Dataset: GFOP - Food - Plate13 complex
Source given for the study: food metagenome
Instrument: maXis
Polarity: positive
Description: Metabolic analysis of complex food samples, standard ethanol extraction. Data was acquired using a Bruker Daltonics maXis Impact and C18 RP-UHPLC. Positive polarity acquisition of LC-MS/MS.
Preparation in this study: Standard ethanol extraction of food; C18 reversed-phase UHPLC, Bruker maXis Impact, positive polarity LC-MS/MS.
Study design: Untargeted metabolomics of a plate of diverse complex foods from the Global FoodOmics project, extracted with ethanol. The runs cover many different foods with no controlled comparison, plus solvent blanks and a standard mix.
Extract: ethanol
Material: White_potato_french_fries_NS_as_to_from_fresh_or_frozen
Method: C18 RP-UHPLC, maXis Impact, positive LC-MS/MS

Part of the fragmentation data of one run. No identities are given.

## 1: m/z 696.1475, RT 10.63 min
133.084[202], 190.900[125], 263.238[182], 337.274[301], 447.291[142], 454.289[119], 599.505[1000], 600.510[453], 657.179[233], 693.464[145]

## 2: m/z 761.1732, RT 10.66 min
184.073[448], 263.239[84], 313.277[75], 350.268[81], 498.382[277], 499.386[79], 575.505[1000], 576.509[306], 577.511[124], 761.172[508]

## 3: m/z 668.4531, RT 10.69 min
117.090[47], 177.112[45], 233.175[52], 300.294[42], 389.258[47], 447.300[60], 652.613[43], 665.440[53], 666.761[53], 668.451[1000]

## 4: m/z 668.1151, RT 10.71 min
282.277[42], 313.202[43], 409.265[42], 447.292[49], 668.118[1000]

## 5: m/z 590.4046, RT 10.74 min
310.311[48], 447.294[49], 505.333[62], 587.549[93], 590.401[1000]

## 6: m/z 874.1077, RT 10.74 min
233.173[18], 389.252[27], 447.295[35], 505.334[36], 563.383[29], 621.415[37], 737.506[24], 824.885[23], 872.596[83], 874.107[1000]

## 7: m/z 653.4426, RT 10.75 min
337.104[96], 389.267[51], 563.368[52], 621.423[55], 650.456[59], 653.438[1000]

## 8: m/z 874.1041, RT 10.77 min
117.091[25], 389.253[33], 447.297[27], 505.337[21], 506.339[20], 563.375[39], 679.456[26], 737.508[44], 872.596[34], 874.106[1000]

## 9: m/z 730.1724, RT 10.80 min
117.093[99], 166.089[88], 184.073[1000], 185.075[85], 337.273[86], 589.523[687], 590.521[255], 727.475[198], 727.977[98], 728.473[103]

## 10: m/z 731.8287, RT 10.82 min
117.091[62], 184.074[774], 185.077[58], 389.250[48], 575.494[53], 589.523[359], 590.523[151], 591.535[56], 728.468[61], 731.823[1000]

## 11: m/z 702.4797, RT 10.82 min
117.092[75], 175.131[56], 184.073[88], 339.289[59], 391.227[45], 601.508[47], 698.945[56], 698.990[64], 699.469[68], 702.472[1000]

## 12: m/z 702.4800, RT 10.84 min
117.090[62], 184.073[42], 203.054[70], 447.287[41], 490.313[44], 505.347[61], 660.674[62], 699.466[100], 699.990[39], 702.471[1000]

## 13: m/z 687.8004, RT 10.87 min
518.353[47], 621.423[63], 685.441[122], 687.794[1000]

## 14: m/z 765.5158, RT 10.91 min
164.008[101], 195.001[95], 330.279[82], 341.305[328], 342.310[73], 627.535[1000], 628.539[279], 762.518[87], 762.617[87], 765.509[449]

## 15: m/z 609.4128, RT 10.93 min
175.131[26], 236.238[55], 264.273[30], 409.267[25], 438.288[32], 447.297[27], 467.319[33], 505.347[24], 606.430[24], 609.411[1000]

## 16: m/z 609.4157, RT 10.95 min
236.235[35], 310.314[32], 351.724[31], 380.747[28], 389.242[49], 447.299[47], 505.335[32], 563.384[34], 606.467[31], 609.413[1000]

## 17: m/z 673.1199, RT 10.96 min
417.260[37], 447.282[34], 505.334[38], 669.926[28], 670.927[29], 671.439[87], 673.124[1000]

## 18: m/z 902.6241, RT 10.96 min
117.091[32], 186.125[66], 305.981[32], 389.248[30], 563.380[37], 621.416[43], 679.469[56], 737.496[49], 844.250[30], 902.625[1000]

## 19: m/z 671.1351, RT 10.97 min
409.763[553], 496.329[872], 504.330[851], 667.777[631], 668.410[1000], 669.423[766]

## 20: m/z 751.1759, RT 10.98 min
115.080[43], 117.090[43], 292.183[43], 351.216[40], 453.295[42], 679.463[65], 707.971[41], 708.208[85], 749.522[58], 751.172[1000]

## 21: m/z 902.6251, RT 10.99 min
117.092[31], 305.980[28], 563.382[44], 621.422[31], 679.452[35], 737.506[33], 795.551[27], 844.230[30], 853.594[29], 902.625[1000]

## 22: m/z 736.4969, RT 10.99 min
117.091[75], 184.073[200], 421.240[47], 537.338[47], 599.503[521], 600.511[131], 693.452[100], 697.203[52], 733.552[49], 736.494[1000]

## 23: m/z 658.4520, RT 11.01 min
366.233[36], 389.249[35], 395.257[46], 658.447[1000]

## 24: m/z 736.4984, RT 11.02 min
117.094[47], 184.074[169], 185.075[49], 373.240[47], 447.297[49], 599.507[434], 600.510[95], 696.947[59], 697.209[48], 736.497[1000]

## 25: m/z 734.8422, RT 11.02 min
117.090[98], 184.073[1000], 185.080[90], 454.282[135], 512.328[113], 599.509[234], 696.953[93], 697.202[229], 725.454[93], 732.553[121]

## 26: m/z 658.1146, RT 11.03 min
389.250[52], 447.297[44], 467.315[49], 658.111[1000]

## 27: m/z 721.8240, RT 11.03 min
577.510[58], 578.514[54], 599.504[72], 600.513[57], 621.477[85], 718.968[108], 719.221[82], 719.462[109], 719.714[55], 721.819[1000]

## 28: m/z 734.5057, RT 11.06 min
184.074[1000], 447.297[183], 454.277[144], 697.206[181], 731.827[122], 732.570[164]

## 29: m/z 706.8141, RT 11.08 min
117.090[64], 175.132[47], 184.070[71], 410.254[53], 491.312[55], 664.181[78], 706.811[1000]

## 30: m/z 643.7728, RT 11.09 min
640.431[65], 640.907[44], 643.770[1000]

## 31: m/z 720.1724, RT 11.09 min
175.134[398], 233.173[449], 447.294[457], 490.809[387], 577.519[1000], 600.498[477], 621.419[383], 621.485[664], 622.483[461], 717.531[453]

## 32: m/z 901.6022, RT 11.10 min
87.044[74], 175.133[35], 475.286[50], 591.371[52], 649.427[45], 708.461[37], 843.898[39], 844.241[35], 899.122[50], 901.600[1000]

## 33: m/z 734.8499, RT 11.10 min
184.073[1000], 409.269[118], 438.288[107], 599.502[245]

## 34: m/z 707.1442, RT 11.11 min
184.076[32], 381.236[28], 389.250[28], 505.342[34], 551.330[26], 607.392[24], 664.433[42], 679.455[25], 705.592[56], 707.144[1000]

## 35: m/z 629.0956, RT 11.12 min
175.136[57], 313.210[32], 389.253[39], 438.293[53], 585.548[38], 621.416[34], 626.399[32], 627.412[116], 629.094[1000]

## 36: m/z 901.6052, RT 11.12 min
87.044[33], 200.123[36], 261.169[35], 475.282[52], 649.415[47], 707.470[41], 899.627[61], 901.600[1000]

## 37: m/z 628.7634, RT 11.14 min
175.133[60], 331.210[33], 380.246[38], 389.252[36], 447.300[39], 448.302[28], 467.310[34], 563.375[60], 621.418[58], 628.760[1000]

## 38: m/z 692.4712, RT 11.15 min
117.092[33], 438.285[43], 447.299[36], 692.471[1000]

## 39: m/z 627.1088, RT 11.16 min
380.252[302], 389.253[410], 409.276[407], 447.292[291], 467.309[235], 496.318[235], 505.338[424], 563.382[310], 624.038[1000], 624.389[429]

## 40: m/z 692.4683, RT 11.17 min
190.902[31], 351.230[35], 388.245[35], 409.262[38], 447.288[40], 504.325[36], 505.333[38], 653.169[30], 689.496[34], 692.469[1000]

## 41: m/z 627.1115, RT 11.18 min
186.125[447], 389.255[786], 409.268[589], 438.295[567], 438.790[482], 447.296[1000], 505.340[554], 563.374[562], 621.423[706], 624.038[665]

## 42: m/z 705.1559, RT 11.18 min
203.054[929], 410.252[990], 475.309[838], 497.317[1000], 563.378[970], 584.381[909], 702.125[818]

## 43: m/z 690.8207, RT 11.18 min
380.236[716], 417.266[1000]

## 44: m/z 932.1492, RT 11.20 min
117.090[42], 157.103[34], 447.295[45], 505.333[41], 621.420[42], 679.471[32], 737.508[65], 795.548[43], 930.620[117], 932.149[1000]

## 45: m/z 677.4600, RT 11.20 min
674.942[133], 675.186[216], 675.437[228], 675.570[61], 675.695[85], 675.931[60], 677.459[1000]

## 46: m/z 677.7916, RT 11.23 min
447.301[39], 505.333[46], 674.951[54], 675.190[190], 675.448[166], 675.696[62], 677.794[1000]

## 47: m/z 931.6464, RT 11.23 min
99.082[56], 157.103[33], 206.141[27], 389.252[30], 505.336[31], 563.389[27], 621.425[44], 795.542[35], 853.585[41], 931.644[1000]

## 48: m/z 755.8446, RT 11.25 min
179.116[51], 184.070[73], 460.302[42], 498.380[56], 665.459[45], 711.703[41], 711.966[47], 753.508[40], 755.843[1000]

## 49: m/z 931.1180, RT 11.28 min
99.082[37], 200.125[49], 591.376[39], 649.387[35], 650.419[36], 708.461[36], 765.500[48], 928.149[40], 929.150[35], 931.121[1000]

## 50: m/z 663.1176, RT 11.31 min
433.276[38], 549.371[41], 647.641[42], 663.119[1000]

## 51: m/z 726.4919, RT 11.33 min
468.296[49], 525.353[41], 685.439[91], 686.467[42], 726.493[1000]

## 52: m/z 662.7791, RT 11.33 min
381.378[59], 383.396[55], 431.282[44], 438.289[48], 460.298[57], 505.334[44], 662.781[1000]

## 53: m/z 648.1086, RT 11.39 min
264.269[93], 313.199[25], 351.226[27], 447.294[51], 496.332[28], 505.338[28], 563.369[45], 603.403[35], 621.428[29], 648.109[1000]

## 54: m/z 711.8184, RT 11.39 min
233.170[71], 391.241[47], 402.259[53], 438.287[50], 645.549[56], 711.817[1000]

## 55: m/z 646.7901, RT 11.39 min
117.093[542], 264.270[979], 389.249[462], 447.297[559], 467.313[1000], 467.812[530], 505.335[546], 525.350[483], 563.385[538], 621.421[788]

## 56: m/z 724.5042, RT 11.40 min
380.246[399], 389.244[332], 409.282[392], 447.289[299], 685.437[593], 721.457[381], 722.477[444], 722.604[627], 722.727[1000], 722.968[694]

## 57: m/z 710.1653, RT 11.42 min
165.102[647], 446.277[639], 505.333[672], 637.387[639], 645.547[1000], 679.460[631]

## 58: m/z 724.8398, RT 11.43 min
409.265[398], 410.260[398], 491.291[348], 526.342[434], 685.436[864], 722.468[860], 722.602[638], 722.726[1000], 722.969[864]

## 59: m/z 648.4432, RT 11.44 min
264.272[45], 380.246[25], 409.265[33], 438.287[29], 505.335[29], 563.376[26], 621.414[33], 645.431[41], 646.179[35], 648.443[1000]

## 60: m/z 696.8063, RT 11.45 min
599.500[70], 696.804[1000]
